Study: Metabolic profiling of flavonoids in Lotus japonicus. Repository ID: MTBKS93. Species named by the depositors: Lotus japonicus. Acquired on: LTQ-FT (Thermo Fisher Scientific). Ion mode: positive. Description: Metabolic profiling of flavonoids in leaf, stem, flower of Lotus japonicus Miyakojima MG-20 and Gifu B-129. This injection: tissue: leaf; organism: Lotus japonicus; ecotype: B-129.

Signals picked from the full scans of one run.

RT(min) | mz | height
35.70 | 670.2352 | 2.9e4
35.70 | 997.3443 | 2.6e4
35.70 | 997.9163 | 2.2e4
35.70 | 675.1909 | 2.0e4
35.70 | 997.2018 | 1.9e4
35.70 | 681.1507 | 1.7e4
35.70 | 367.2385 | 8.4e3
35.70 | 405.4628 | 8.0e3
35.76 | 1163.0653 | 3.0e4
35.76 | 594.1826 | 2.4e4
35.76 | 551.8559 | 1.5e4
35.76 | 943.3467 | 1.4e4
35.76 | 405.2033 | 1.0e4
35.76 | 577.1555 | 8.8e3
35.76 | 1163.5212 | 8.1e3
35.76 | 1163.3529 | 5.7e3
35.76 | 581.7852 | 5.1e3
35.83 | 1164.2368 | 2.2e4
35.83 | 997.0578 | 2.0e4
35.83 | 988.9650 | 1.4e4
35.83 | 1147.7589 | 1.1e4
35.83 | 1141.6608 | 8.7e3
35.83 | 594.1700 | 3.8e3
35.89 | 294.2638 | 1.8e4
35.89 | 1395.6805 | 1.7e4
35.89 | 570.8276 | 7.5e3
35.89 | 1162.8994 | 6.3e3
35.95 | 618.1996 | 1.8e4
35.95 | 849.2175 | 5.9e3
36.01 | 235.1805 | 3.1e4
36.01 | 1119.6846 | 1.4e4
36.01 | 540.9475 | 1.0e4
36.01 | 343.0900 | 8.8e3
36.01 | 203.0927 | 6.2e3
36.01 | 1124.5424 | 6.1e3
36.01 | 551.8451 | 4.7e3
36.01 | 270.1399 | 4.6e3
36.07 | 294.2638 | 2.0e4
36.07 | 821.9088 | 8.2e3
36.14 | 565.1560 | 1.9e4
